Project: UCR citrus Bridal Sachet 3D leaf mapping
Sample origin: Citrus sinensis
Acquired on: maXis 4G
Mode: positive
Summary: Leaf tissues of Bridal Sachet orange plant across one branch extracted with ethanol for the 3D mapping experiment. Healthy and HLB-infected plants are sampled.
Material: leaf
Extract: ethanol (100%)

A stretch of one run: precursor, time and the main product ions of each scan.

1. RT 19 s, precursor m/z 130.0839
strong (>30%): 84.0772 130.0842
weak (<5%): 82.0613 84.0379 85.0253 85.0821 86.0955 93.0329 119.0533

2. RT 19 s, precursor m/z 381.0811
strong (>30%): 381.0802
medium (5-30%): 116.0681
weak (<5%): 117.0693 121.0817 150.0854 169.0315 184.9286 203.0527 220.1160 277.0407 338.1068 379.0677 379.1245 379.1791

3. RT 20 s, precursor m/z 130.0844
strong (>30%): 130.0845
medium (5-30%): 84.0397 84.0767
weak (<5%): 85.0585 85.0804 86.0924 111.0803 113.0754

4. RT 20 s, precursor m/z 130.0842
strong (>30%): 84.0767 130.0840
weak (<5%): 84.0414 84.0536 86.0876 111.0509 127.0827

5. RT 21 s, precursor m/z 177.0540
strong (>30%): 177.0559
medium (5-30%): 84.0410 89.0347 117.0304 120.0203 135.0403 142.0229 145.0258 146.0382 147.0284 148.0267 149.0561 149.0781
weak (<5%): 167.0574

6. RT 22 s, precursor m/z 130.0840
strong (>30%): 84.0766 130.0838
medium (5-30%): 112.0839 115.0223
weak (<5%): 103.0518

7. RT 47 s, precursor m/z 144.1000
strong (>30%): 144.1001
medium (5-30%): 141.9495

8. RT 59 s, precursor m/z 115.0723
strong (>30%): 115.0724
medium (5-30%): 94.0083 96.0438 97.0614 98.0644 100.9449

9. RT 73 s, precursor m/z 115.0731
strong (>30%): 97.0618 115.0708
medium (5-30%): 90.9447 108.9548 113.0361
weak (<5%): 92.9492

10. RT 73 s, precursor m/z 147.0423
strong (>30%): 147.0436
medium (5-30%): 84.9539 91.0498 104.0481 113.9467 118.0607 119.0472 127.9791 128.9465 130.0347 135.0685

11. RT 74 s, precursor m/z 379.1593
strong (>30%): 220.1161 233.0265 379.1612
medium (5-30%): 97.0603 151.0401 169.0263 180.1151 202.1082 233.1545 234.9892 289.0209 292.0332 347.1077 377.1440

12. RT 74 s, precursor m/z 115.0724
strong (>30%): 97.0612 115.0729
medium (5-30%): 90.9432
weak (<5%): 98.0650

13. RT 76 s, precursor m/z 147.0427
strong (>30%): 147.0399
medium (5-30%): 85.0549 91.0524 113.9608 118.0629 118.1070 119.0410 119.0708 131.9691 136.0510
weak (<5%): 118.8559

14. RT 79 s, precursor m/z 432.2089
strong (>30%): 253.1279
medium (5-30%): 89.0545 103.0341 207.1242 235.1113 254.1278 415.2545 432.2047
weak (<5%): 85.0247 105.0309 121.0819 133.0836 147.0656 170.0841

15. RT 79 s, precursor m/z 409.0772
strong (>30%): 177.0535 199.0405 233.0304 409.0815
medium (5-30%): 81.0282 83.0468 162.0567 167.0735 180.0964 188.0655 217.0532 245.0943 407.1503 407.1885

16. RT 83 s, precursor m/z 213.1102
strong (>30%): 213.1099
medium (5-30%): 109.0298 147.0449 163.1007 178.0904 187.0315

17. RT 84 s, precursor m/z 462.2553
strong (>30%): 283.1766
medium (5-30%): 89.0556 133.0860 284.1794 462.2600
weak (<5%): 136.9466 177.0542 195.0872 195.1229 261.0793 288.0862 328.2263 445.2351 459.2824

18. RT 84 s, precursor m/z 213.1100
strong (>30%): 213.1095
medium (5-30%): 83.0416 112.9503 142.0651 174.9688 191.0142 192.9808 193.0341 195.0604 195.1237
weak (<5%): 195.1793

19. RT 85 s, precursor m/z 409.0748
strong (>30%): 177.0535 409.0772
medium (5-30%): 83.0457 134.0232 145.0264 162.0571 167.0680 199.0353 233.0278 259.1109 260.1319 369.9916 407.1450 407.1754

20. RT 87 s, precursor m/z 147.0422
strong (>30%): 147.0436
medium (5-30%): 91.0499 119.0471 119.0913
weak (<5%): 107.0129 130.9674

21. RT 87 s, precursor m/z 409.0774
strong (>30%): 177.0553 233.0253 409.0776
medium (5-30%): 127.0356 145.0247 146.0319 149.0594 156.0814 174.0979 179.0570 199.0360 259.1145 260.1135 314.1223

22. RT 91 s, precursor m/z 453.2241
strong (>30%): 160.0690 453.2274
medium (5-30%): 123.1131 145.0455 147.0340 148.0654 153.1238 177.0554 245.1083 254.0436 271.1119 272.1376 292.1128 451.2133

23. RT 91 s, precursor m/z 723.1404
strong (>30%): 177.0558 337.0557 409.0746
medium (5-30%): 145.0267 199.0345 233.0281 259.1225 260.1067 269.0363 406.1679 408.1706 410.0769 411.0810 484.1597

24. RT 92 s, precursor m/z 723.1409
strong (>30%): 177.0547 233.0264 337.0551 409.0741
medium (5-30%): 174.0796 178.0588 179.0637 193.0600 199.0334 206.0790 334.9890 406.1660 410.0827 566.0353

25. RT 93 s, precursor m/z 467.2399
strong (>30%): 467.2393
medium (5-30%): 97.0628 116.9840 125.0962 145.0525 160.0716 162.0513 171.1152 253.1089 254.0132 378.0514 417.0967 450.1736 465.1867

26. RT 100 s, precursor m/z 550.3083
strong (>30%): 371.2292 550.3083
medium (5-30%): 89.0556 133.0827 177.1114 283.1738 372.2339
weak (<5%): 177.0511 207.0699 265.1628 393.2072 410.0797 548.2574

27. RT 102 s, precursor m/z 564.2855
strong (>30%): 133.0841 177.0551 385.2068 564.2876
medium (5-30%): 87.0404 103.0360 221.0385 247.0644 313.0688 325.1081 407.1795 417.1767 481.1926 547.3373

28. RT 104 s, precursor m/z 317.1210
strong (>30%): 105.0323 317.1220
medium (5-30%): 104.9917 127.0383 139.0728 141.1236 145.0168 145.0999 155.0951 175.0859 215.0157 248.0682 251.1079 259.1141

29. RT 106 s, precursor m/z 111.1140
strong (>30%): 111.1145
medium (5-30%): 83.0837 87.0023
weak (<5%): 96.0061 99.0134

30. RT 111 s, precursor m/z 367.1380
strong (>30%): 367.1390
medium (5-30%): 126.9918 135.1180 146.0493 147.0411 177.0523 197.0222 215.0248 225.0551 263.1247 287.1451 305.1365 336.0681 337.0542

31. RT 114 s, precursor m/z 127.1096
strong (>30%): 109.0963 127.1086
medium (5-30%): 83.0433 84.9554 85.0973 97.0227

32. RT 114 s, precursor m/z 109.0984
strong (>30%): 109.0984
medium (5-30%): 98.5093
weak (<5%): 97.5841

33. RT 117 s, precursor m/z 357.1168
strong (>30%): 357.1138
medium (5-30%): 87.0422 89.0571 167.1036 220.0656 241.0117 248.0482 267.1736 313.1005 313.1339 336.8841 341.2250 347.1459 355.1804

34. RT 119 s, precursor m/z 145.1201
strong (>30%): 109.0971 127.1096
medium (5-30%): 121.9633
weak (<5%): 85.9593 99.0711 110.1016 112.0145 119.0468 122.0111 130.0698

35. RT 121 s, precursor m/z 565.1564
strong (>30%): 283.0620 313.0722 415.0993 433.1152 434.1205 565.1596
medium (5-30%): 177.0524 309.0786 314.0788 337.0691 397.0898 416.1048 563.2654 563.2990

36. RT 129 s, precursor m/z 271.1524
strong (>30%): 271.1545
medium (5-30%): 109.0993 123.0780 127.0408 161.0048 207.0877 222.1636 225.1511 229.0744 247.0789 249.0748 252.1024 252.1404 256.0271

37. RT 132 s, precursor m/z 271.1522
strong (>30%): 271.1519
medium (5-30%): 229.0703 247.0869
weak (<5%): 93.0690 132.0804 146.9730 151.0371 171.0638 177.0090 183.0648 191.0613 202.9921 231.0396 265.1025

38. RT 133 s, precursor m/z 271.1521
strong (>30%): 271.1504
medium (5-30%): 189.0144 247.0874 248.0947 263.1145
weak (<5%): 84.9581 107.0857 136.0816 195.0846 229.0807 231.0172 249.0122 262.9988

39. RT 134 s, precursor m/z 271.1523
strong (>30%): 271.1530
medium (5-30%): 247.0847
weak (<5%): 85.0234 103.0723 116.9604 167.0808 168.0243 175.0081 201.0796 202.9986 229.0778 230.1438 265.1060 265.9937

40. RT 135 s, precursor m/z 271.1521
strong (>30%): 271.1526
medium (5-30%): 247.0866
weak (<5%): 109.0287 121.0991 154.0949 161.9811 167.1115 185.0616 205.0105 234.9768 238.1070 242.1251 245.0363 247.0539

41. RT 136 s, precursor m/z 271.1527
strong (>30%): 271.1534
weak (<5%): 126.9693 141.0289 180.0562 210.0556 219.0781 229.0570 233.0698 235.0076 247.1016 251.0245 258.1229 259.0753 265.0933

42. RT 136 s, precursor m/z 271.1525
strong (>30%): 271.1524
weak (<5%): 100.0846 121.1022 130.9983 143.0024 149.0914 167.0952 185.1129 194.0379 221.0812 235.0480 240.0375 252.0957 261.0612

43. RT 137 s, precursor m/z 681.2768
strong (>30%): 259.1106 301.1190 319.1309 337.1441 361.0930
medium (5-30%): 204.0645 272.0633 301.0823 302.1250 343.1045 346.0729 346.1427 461.1796 651.2726

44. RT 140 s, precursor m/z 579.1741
strong (>30%): 313.0762 415.1049 433.1156 579.1760
medium (5-30%): 121.1033 171.0840 309.0737 314.0764 336.1103 337.0977 361.0678 434.1179 576.2073 577.3320

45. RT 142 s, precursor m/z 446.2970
strong (>30%): 429.2705 446.2999
medium (5-30%): 89.0550 103.0699 133.0815 147.1010 177.1104 235.1565 256.0862 341.2217 385.2404 430.2722 431.2672
weak (<5%): 201.1515

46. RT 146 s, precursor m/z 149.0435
strong (>30%): 131.0481

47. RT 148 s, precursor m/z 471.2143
strong (>30%): 471.2147
medium (5-30%): 103.0751 105.0132 124.0702 131.0867 147.0773 160.0774 209.1520 217.0275 249.0586 273.0774 287.0611 426.1595 469.2021

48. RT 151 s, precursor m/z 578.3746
strong (>30%): 147.1029 177.0516 188.0960 205.0254 207.0587 251.1233 273.0777 313.0706 337.1120 415.1061 461.1272 561.3445 576.1776 578.3687

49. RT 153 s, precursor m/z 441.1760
strong (>30%): 441.1782
medium (5-30%): 289.0460 397.1814 423.1545
weak (<5%): 85.0248 127.0377 169.0850 173.0951 195.1391 239.1150 255.0774 258.1102 313.1408 398.1763

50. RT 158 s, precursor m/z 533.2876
strong (>30%): 533.2863
medium (5-30%): 103.0710 160.0759 517.3257
weak (<5%): 93.0685 121.0987 133.0856 177.1151 201.0568 206.0452 207.0644 303.2339 518.3342 531.2571

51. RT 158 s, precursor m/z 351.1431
strong (>30%): 126.9980 247.1315 351.1399
medium (5-30%): 121.0605 133.0524 185.0984 248.1381 261.0639 265.1379 269.9746 332.3065 334.0809 335.1664 341.0697

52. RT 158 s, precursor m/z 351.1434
strong (>30%): 247.1317 265.1398 351.1435
medium (5-30%): 120.0984 126.9997 145.0517 153.1280 192.0847 248.1646 261.0612 267.0604 271.0606 272.0671 341.0734

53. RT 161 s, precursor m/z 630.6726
strong (>30%): 303.0884
medium (5-30%): 85.0251 129.0548 153.0159 177.0532 304.0924 431.1397 449.1452 465.1417 466.1489 476.1149 477.1238 627.3600 630.6761

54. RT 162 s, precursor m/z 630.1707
strong (>30%): 303.0881 476.1162
medium (5-30%): 85.0241 129.0519 147.0641 153.0156 177.0543 304.0927 449.1467 465.1387 611.1913 627.3591 628.3594 630.1693

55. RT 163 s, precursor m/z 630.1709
strong (>30%): 303.0878
medium (5-30%): 85.0214 129.0518 153.0168 177.0531 281.0619 304.0916 449.1464 465.1396 476.1144 611.2043 627.3624 628.3625 630.1749

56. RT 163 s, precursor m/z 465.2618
strong (>30%): 303.0852 465.2625
medium (5-30%): 97.0968 127.0381 144.0763 153.0235 160.0765 161.0610 161.1028 177.0482 241.1122 301.0747 304.0901 420.2028

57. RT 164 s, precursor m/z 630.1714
strong (>30%): 303.0873
medium (5-30%): 85.0226 129.0513 153.0175 301.0710 304.0892 431.1386 449.1485 465.1388 476.1205 611.1971 627.3574 628.3635 630.1700

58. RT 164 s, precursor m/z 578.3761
strong (>30%): 271.0579 561.3450 578.3799
medium (5-30%): 103.0746 177.0541 177.1062 195.0679 207.0583 208.0741 226.0592 344.2477 412.1445 433.1125 435.1526

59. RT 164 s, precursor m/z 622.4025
strong (>30%): 177.0522 622.4078
medium (5-30%): 103.0711 134.0861 147.0696 147.0989 161.0977 207.0585 301.0683 303.0877 317.0695 461.1419 618.8179 619.2955

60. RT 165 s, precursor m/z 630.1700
strong (>30%): 303.0874
medium (5-30%): 85.0243 153.0150 177.0523 301.0725 304.0912 377.0552 395.0689 449.1480 465.1387 466.1394 476.1191 627.3557 630.1680
